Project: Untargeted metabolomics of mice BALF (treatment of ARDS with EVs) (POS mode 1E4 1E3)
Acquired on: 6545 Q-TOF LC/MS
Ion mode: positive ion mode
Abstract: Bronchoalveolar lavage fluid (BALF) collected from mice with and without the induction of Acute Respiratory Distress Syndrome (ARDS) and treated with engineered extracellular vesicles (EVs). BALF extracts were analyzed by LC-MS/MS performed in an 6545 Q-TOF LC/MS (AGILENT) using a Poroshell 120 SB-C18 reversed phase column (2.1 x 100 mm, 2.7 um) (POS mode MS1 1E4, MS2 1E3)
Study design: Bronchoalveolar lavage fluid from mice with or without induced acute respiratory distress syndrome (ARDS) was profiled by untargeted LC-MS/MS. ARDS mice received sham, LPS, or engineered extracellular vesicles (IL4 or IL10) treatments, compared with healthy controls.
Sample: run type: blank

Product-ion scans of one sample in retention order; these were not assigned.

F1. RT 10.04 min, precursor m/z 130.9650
73.0648:19 84.9595:100 86.9062:5 102.9647:8 130.9632:43

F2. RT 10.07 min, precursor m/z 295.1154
62.9838:19 84.9599:100 88.9779:15 90.9748:17 123.0420:44 132.9578:17 134.9409:26 177.0544:15 195.0573:15 198.9645:26 202.8727:20 204.1109:15 207.0992:18 216.9361:16 216.9965:14 218.8969:14 226.9103:18 230.9624:40 235.1273:15 241.1249:21 244.9713:65 245.8894:22 248.9863:25 258.9527:14 263.0104:26 274.8938:30 277.9225:29 295.1155:96

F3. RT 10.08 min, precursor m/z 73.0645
53.0375:11 55.0529:81 56.9634:16 60.9874:18 73.0631:100

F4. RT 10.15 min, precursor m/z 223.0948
58.0651:71 80.9485:56 84.9623:53 116.9392:27 161.0365:36 172.8490:18 172.9369:68 177.0751:35 177.0957:5 187.9756:32 191.0148:54 191.1034:100

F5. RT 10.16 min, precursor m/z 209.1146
55.0536:49 84.9600:100 86.9454:19 86.9612:6 88.9644:4 114.9626:16 120.0859:5 123.9790:38 126.8466:14 128.9650:10 132.9709:22 135.9070:9 144.9665:39 145.0137:48 147.0149:36 156.9556:81 161.0147:4 162.9701:49 164.0681:47 176.9579:46 190.8538:14 190.9352:66 190.9639:20 191.0335:36 209.1150:20

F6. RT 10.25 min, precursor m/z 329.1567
58.0656:31 95.0461:19 115.0760:33 154.0586:22 166.0614:17 170.1407:18 183.0591:13 193.9236:30 197.0756:13 205.1528:20 206.0759:22 222.8782:13 249.0777:12 252.9435:20 255.1222:35 256.9503:15 264.9382:12 278.8779:23 278.9091:45 278.9385:22 278.9770:17 279.8584:12 282.9967:29 292.8820:23 296.9749:17 298.1849:13 320.3813:22 329.1556:100

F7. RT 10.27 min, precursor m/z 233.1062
84.9600:37 99.0110:19 116.0696:12 116.9314:16 119.0516:4 129.0000:22 129.0246:44 135.9272:5 136.9303:100 138.9829:8 140.9111:12 140.9896:7 141.0677:29 158.9961:25 166.9323:16 168.9509:8 169.0137:14 173.0201:20 184.9408:7 187.0234:24 196.9882:7 197.0909:21 200.9342:14 201.0011:19 214.9378:36 214.9768:16

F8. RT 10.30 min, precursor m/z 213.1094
84.9367:14 84.9618:32 85.0264:10 105.0297:9 107.0384:20 111.9113:8 121.0992:29 125.0610:19 130.9857:8 132.0683:39 133.0024:19 134.9405:48 134.9603:36 135.9396:15 138.9198:21 141.0368:17 148.9539:9 148.9957:24 149.8931:9 151.0705:22 152.9818:11 154.9080:14 163.0154:55 166.9195:9 169.9377:33 177.0316:25 190.9277:7 213.1098:100

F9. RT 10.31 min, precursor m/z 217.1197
75.0424:14 84.9582:14 95.0845:12 99.0772:18 121.1469:9 124.9900:7 136.0743:34 138.9259:10 145.0621:6 152.9035:26 152.9819:31 153.0075:7 154.9394:27 154.9783:15 155.0648:15 166.9963:83 180.9695:15 181.0074:81 184.9124:6 184.9500:100 185.0258:9 198.9300:35 200.1062:17

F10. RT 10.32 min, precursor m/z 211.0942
77.0405:14 84.9601:23 105.0325:100 131.0163:7 149.0592:99 152.0481:4 163.0392:6 166.9381:16 178.9582:11 192.9264:10

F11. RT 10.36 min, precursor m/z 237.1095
140.9814:3 147.0023:1 149.0574:2 149.0723:1 160.9713:2 172.9340:4 172.9867:1 175.0039:1 177.0895:2 179.1038:4 204.8864:10 204.9599:5 205.0057:5 205.0561:6 212.0191:8 218.9317:4 218.9774:4 219.0136:7 219.0855:4 220.9507:10 220.9922:1 228.8722:1 237.1088:100

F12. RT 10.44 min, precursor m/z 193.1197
84.9615:85 86.9911:45 91.0470:5 95.0327:22 103.0095:13 104.9045:21 116.9882:26 124.9079:23 131.0078:100 133.0175:9 135.0455:7 140.9521:8 148.1168:5 160.9368:21 161.0185:26 161.9334:11

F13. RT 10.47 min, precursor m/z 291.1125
84.9943:13 100.9895:4 111.0110:5 113.0270:21 148.9555:5 157.0532:34 201.0802:95 245.1052:100 246.1102:6

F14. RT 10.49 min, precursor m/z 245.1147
70.9805:42 81.0684:32 84.9563:31 88.9492:27 90.9057:62 109.0965:30 111.0396:11 112.0454:28 112.9855:29 113.0262:54 116.9844:28 129.0873:5 147.0609:31 157.0518:54 158.9489:15 167.0340:12 168.9939:47 169.0465:39 181.9284:48 181.9520:10 184.8993:56 191.9876:27 200.1031:12 201.0795:100 214.1093:20 215.8155:25 216.9382:19 226.9014:17

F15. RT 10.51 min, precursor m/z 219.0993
84.9607:100 92.1052:10 113.0595:50 123.0052:11 132.9430:40 132.9696:5 136.9334:42 138.9788:12 153.9804:7 167.0002:14 168.9870:27 182.1526:42 186.9201:33 199.1842:7 200.9280:24 200.9558:30 201.0082:9 219.0959:63

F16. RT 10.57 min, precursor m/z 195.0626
57.0349:10 111.9460:4 116.9831:19 130.9650:57 148.9540:4 148.9819:4 148.9991:6 162.9915:49 163.0392:100 166.8997:5 177.0332:5 195.0654:59

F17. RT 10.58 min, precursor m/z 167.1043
58.9412:17 70.9784:19 77.0152:9 84.9584:100 88.9528:54 91.0527:26 95.0479:9 100.9293:15 102.0160:12 102.9333:14 102.9439:17 102.9931:11 103.0060:23 104.9473:24 105.0088:31 106.9724:9 107.0292:50 111.0452:24 114.9949:12 116.9297:10 120.9500:32 123.1019:7 130.8892:11 134.9414:12 134.9560:10 136.9848:47 148.9975:13 167.1004:9

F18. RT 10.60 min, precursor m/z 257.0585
117.0698:26 131.0453:7 131.0866:29 141.0710:40 144.0569:100 154.0821:16 155.0572:17 159.0798:7 160.9398:7 163.0380:32 165.0882:6 167.0878:16 172.0385:10 176.9148:8 179.0825:31 192.9330:14 193.0719:9 196.9590:15 201.0484:15 206.8761:19 206.9063:8 212.1572:12 212.9368:16 213.1191:7 224.9190:14 225.0817:20 238.9347:12 239.0676:13

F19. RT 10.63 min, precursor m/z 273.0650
153.0254:8 196.9882:13 213.0979:8 222.9217:65 227.0591:66 227.9587:24 228.1525:15 236.9190:12 240.8760:22 240.9764:47 240.9951:42 241.0267:4 255.1227:17 273.0675:100

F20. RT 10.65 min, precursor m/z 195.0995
56.9646:11 62.9786:16 69.0676:16 69.9820:5 80.9752:11 84.9599:100 98.9867:10 107.0829:5 109.1000:5 116.9467:15 116.9877:24 121.0859:14 134.0900:4 142.9486:6 147.0192:18 152.9786:6 154.9700:4 158.0769:24 162.9326:10 163.0048:8 163.0374:20 176.9468:4 177.0329:11

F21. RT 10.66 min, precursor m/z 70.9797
70.9811:18 71.0071:1 71.0489:100 71.0853:6

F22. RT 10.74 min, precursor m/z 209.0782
68.9811:42 70.9786:33 81.0683:23 82.9817:11 83.0483:29 84.9575:100 93.0620:21 99.9622:10 116.9835:26 117.0704:17 128.9668:23 135.0107:13 143.0358:32 144.9181:22 144.9377:27 147.0194:45 153.0207:21 156.9532:23 158.9494:33 164.9416:10 165.1049:16 172.9543:13 176.9631:56 176.9953:13 177.0736:24 178.8842:12 180.9129:14 191.0624:21

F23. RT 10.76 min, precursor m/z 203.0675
56.9638:9 67.0520:18 106.9559:10 111.8701:24 115.0052:28 118.9272:9 120.9536:7 122.9692:69 124.9438:7 132.9632:16 138.9624:14 150.9193:35 152.9789:76 153.8814:8 159.0233:9 166.9933:100 170.9901:5 185.0076:18

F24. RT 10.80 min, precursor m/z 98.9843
61.0277:3 70.9795:55 80.9753:13 81.0685:8 98.9840:100

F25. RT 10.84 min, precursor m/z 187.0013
71.0842:11 80.9462:3 114.9636:5 123.0019:9 123.1288:6 136.9283:19 139.1184:3 143.1039:2 154.9783:18 155.0298:20 155.9725:5 161.9111:8 168.9582:27 168.9877:27 169.0037:20 169.0831:7 183.7800:2 187.0013:100

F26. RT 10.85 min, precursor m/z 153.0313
57.9351:8 84.9625:7 88.9540:14 113.9663:7 116.9852:5 120.9352:9 120.9791:66 121.0084:32 121.0433:10 122.9670:4 124.9405:5 124.9654:14 135.0213:24 136.0744:9 153.0296:100

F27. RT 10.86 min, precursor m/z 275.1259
56.9649:76 70.9790:39 74.0567:79 83.0867:33 84.9583:60 112.8979:36 126.0914:83 133.0849:23 151.0352:36 160.9717:46 170.9554:28 176.9514:28 178.8876:23 185.0457:35 186.0301:44 188.9409:32 199.0011:34 206.9183:65 210.9983:38 211.0233:33 214.9202:100 215.0669:35 224.9697:50 228.9525:53 229.0341:24 234.1282:23 242.9407:46 275.1221:29

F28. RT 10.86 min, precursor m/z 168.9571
107.0821:7 108.9666:6 120.9827:6 136.9301:35 136.9556:30 137.0210:27 138.9795:6 140.9594:6 151.0345:100 151.1149:9 168.9550:22

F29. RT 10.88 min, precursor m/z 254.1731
90.8740:1 169.0405:4 188.9126:7 189.9132:5 194.9305:1 196.1019:2 203.9688:5 221.8611:3 221.9445:8 221.9948:6 222.1493:8 222.1809:1 222.8950:2 222.9336:2 223.0054:1 223.0715:4 223.9533:1 233.9484:7 236.9440:3 236.9881:1 237.0082:11 254.1730:100

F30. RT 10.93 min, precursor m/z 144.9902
55.0032:14 55.9819:7 56.9633:19 57.9343:6 61.0460:11 68.9819:7 69.0678:10 70.9415:11 76.9510:5 81.9569:4 82.9616:9 83.0156:6 84.9391:6 84.9595:100 88.9057:7 96.9335:6 98.9874:27 100.9315:7 100.9500:14 110.9342:12 112.9060:4 116.9340:9 127.0339:4 134.9376:13

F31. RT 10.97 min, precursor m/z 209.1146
82.9597:13 83.0203:21 83.0846:26 84.9583:100 88.9743:15 90.9751:7 121.0663:22 132.9738:18 133.0264:48 133.0493:18 140.9151:9 141.0360:22 144.9168:42 147.0189:32 150.9171:13 156.9589:89 157.0240:5 162.9741:19 164.9440:19 166.9384:35 169.9359:23 172.9514:13 176.9626:42 177.0301:25 177.8965:9 190.9426:49 191.0073:8 191.0453:25

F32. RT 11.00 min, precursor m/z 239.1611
59.0480:7 84.9601:25 92.0622:3 106.9808:14 111.0438:10 124.0985:4 149.0284:15 160.9352:2 161.9368:17 162.8898:6 164.9218:7 174.9324:11 174.9564:7 174.9840:7 176.9442:9 180.0742:9 188.9391:19 189.0130:13 194.1048:11 201.9230:7 203.9310:6 206.9511:9 207.0988:4 208.9182:4 217.1333:3 220.9386:5 221.1017:13 239.1608:100

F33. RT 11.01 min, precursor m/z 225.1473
54.9860:6 84.9609:79 90.9719:17 101.9902:30 107.0444:3 113.0689:5 134.9605:18 137.0952:7 137.1291:5 140.9828:11 160.9794:5 162.9632:13 174.9893:3 177.0535:14 178.9153:10 180.0969:5 192.9430:22 192.9912:6 193.1269:4 193.9265:12 206.9938:4 207.0290:7 208.0300:4 211.0515:9 225.1439:100

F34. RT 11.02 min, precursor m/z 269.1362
68.9800:8 80.9476:13 88.9756:11 90.9758:12 140.1415:4 145.0413:5 162.0616:7 190.9390:5 191.0455:5 192.9355:23 193.8767:7 194.9369:11 204.8815:6 204.9825:5 205.0237:8 209.0795:12 216.9402:7 218.8900:10 218.9338:57 218.9684:18 220.9225:5 222.8779:4 223.0600:12 232.8863:5 236.9479:12 238.8253:5 250.9180:23 269.1352:100

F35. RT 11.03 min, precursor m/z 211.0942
60.0781:32 80.9465:32 82.0631:12 84.9597:100 88.9661:33 91.0554:63 95.0511:27 105.0674:16 117.0270:26 117.0403:5 132.8989:16 151.8919:4 162.9774:15 164.0102:24 164.0450:12 164.9720:23 165.0857:9 166.9410:48 174.1300:13 178.9575:49 178.9744:52 179.0016:6 182.9333:17 188.1273:55 192.9312:8 193.0707:13 193.1194:31 194.1350:9

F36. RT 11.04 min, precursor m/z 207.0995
76.9243:3 84.9579:5 126.1313:1 130.9697:6 142.9151:3 160.9882:5 161.0114:1 163.1094:4 174.9288:3 174.9702:10 174.9910:14 175.0301:6 175.0465:4 189.0002:9 199.1597:2 207.0984:100

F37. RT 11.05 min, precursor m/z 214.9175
57.0571:2 136.9286:8 136.9895:3 154.9999:3 157.1267:5 182.9016:4 182.9344:46 182.9709:4 183.0129:2 196.9933:14 197.1687:3 198.0954:3 205.9116:13 214.9162:100

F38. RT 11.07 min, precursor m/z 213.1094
78.9822:57 79.0101:4 84.9360:68 84.9607:90 123.0127:34 134.9371:34 138.9173:9 154.9666:49 154.9879:12 163.0169:100 174.8758:38 177.0282:30 180.9749:63 182.9335:47 194.9079:96 195.0470:13 213.1056:86

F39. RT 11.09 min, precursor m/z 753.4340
491.2876:2 705.4233:2 717.4555:47 718.4604:5 753.4343:100

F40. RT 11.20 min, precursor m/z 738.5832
661.5028:8 679.5082:100 680.5098:5 701.4730:9 702.4836:25 703.4717:4 719.4784:6

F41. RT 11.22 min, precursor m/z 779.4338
80.9503:4 452.2812:4 477.2665:5 548.6696:4 574.0688:5 680.5068:5 698.3367:4 715.4152:9 720.5899:11 720.6351:6 731.5031:5 733.4283:100 734.4388:6 765.3862:5

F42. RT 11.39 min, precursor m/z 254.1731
84.9604:15 98.9752:4 108.9933:6 114.1041:7 190.9051:9 203.9816:4 204.0118:4 218.9520:15 222.1460:100 236.0947:5 236.9552:7 254.1713:12

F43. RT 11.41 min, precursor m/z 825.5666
82.9437:3 210.1430:4 228.1622:4 305.1306:3 336.2300:4 388.3841:4 436.3154:4 453.3357:3 454.2395:5 471.3523:16 523.6598:3 544.2322:1 563.3687:4 563.4579:3 580.4014:6 581.3951:1 662.4854:2 680.4954:5 686.2831:2 690.6656:9 720.1733:2 734.4418:2 772.6788:3 785.2844:2 789.5524:5 807.5518:17 808.3201:4 825.5670:100

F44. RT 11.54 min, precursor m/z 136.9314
80.9430:2 81.0667:5 88.9993:4 90.9483:5 92.9755:6 105.0135:2 105.9800:7 106.0902:2 108.9585:2 109.0268:7 114.0498:10 118.9181:20 118.9784:8 119.0080:21 119.0866:4 136.9324:100

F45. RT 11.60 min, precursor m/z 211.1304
64.9764:10 64.9917:1 80.9473:14 109.1004:9 119.0837:6 147.1119:8 148.9530:2 151.1052:7 155.0726:9 155.0965:1 156.0660:1 170.9472:3 178.9042:17 178.9550:3 179.0626:7 179.0985:7 179.9252:8 183.1389:13 193.0479:18 193.1152:4 194.0491:2 211.1306:100

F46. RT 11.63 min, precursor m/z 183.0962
56.0225:8 56.9337:18 56.9635:33 71.0509:8 84.9561:7 86.9544:15 102.9471:11 103.0125:12 105.0667:11 106.9556:11 117.0302:17 118.9183:18 118.9841:9 123.0748:9 129.9228:31 132.9801:13 133.0244:100 135.9467:27 136.9280:66 137.9735:7 140.0717:24 141.1471:13 141.9533:13 147.0389:23 147.1175:14 150.9295:16 150.9465:24 150.9899:18

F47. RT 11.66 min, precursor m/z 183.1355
75.0485:1 84.9595:6 103.0136:14 103.0585:1 108.9012:6 109.9625:3 132.9519:2 133.0226:11 140.0501:2 146.9784:6 183.1344:100

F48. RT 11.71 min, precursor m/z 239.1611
68.9815:22 69.0717:84 84.9588:80 122.9833:48 135.1124:49 138.9962:46 142.0396:64 143.0362:45 162.8888:31 169.0321:45 176.9581:47 176.9716:19 178.9577:19 188.9319:17 192.9653:71 193.0795:84 194.9554:14 201.0376:24 206.8784:33 206.9155:29 206.9548:36 206.9912:100 207.0988:14 220.8999:46 221.0804:61 221.1556:62 235.0187:81 239.1648:92

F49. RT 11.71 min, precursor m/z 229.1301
58.9598:14 68.9821:5 86.9902:19 98.9716:8 98.9927:100 117.0030:9 128.9854:11 129.0110:13 137.0411:14 140.0470:11 146.9312:6 155.0547:69 165.0079:11 165.9737:13 166.9426:6 169.9187:9 173.0645:90 178.9796:16 183.1385:4 210.9271:12

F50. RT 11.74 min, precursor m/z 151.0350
73.0045:5 82.9458:6 84.9589:6 85.0457:2 90.9730:3 109.0608:5 109.0977:3 116.9844:5 118.9660:3 118.9889:40 121.0060:8 122.9493:3 132.9581:4 133.0251:32 133.0980:3 134.9994:8 137.0067:2 151.0350:100

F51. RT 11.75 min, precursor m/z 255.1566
84.9595:14 88.9782:8 93.0697:4 95.0446:12 109.0241:9 133.0378:3 137.0963:9 158.9786:5 160.9667:4 164.0777:7 164.8854:4 164.9417:10 167.0316:3 178.9384:9 186.9674:8 190.9082:5 192.9369:6 193.0005:4 208.9424:12 213.1129:7 219.0799:4 222.9881:8 223.1317:3 226.1367:4 232.1236:7 237.0918:4 238.8899:5 255.1559:100
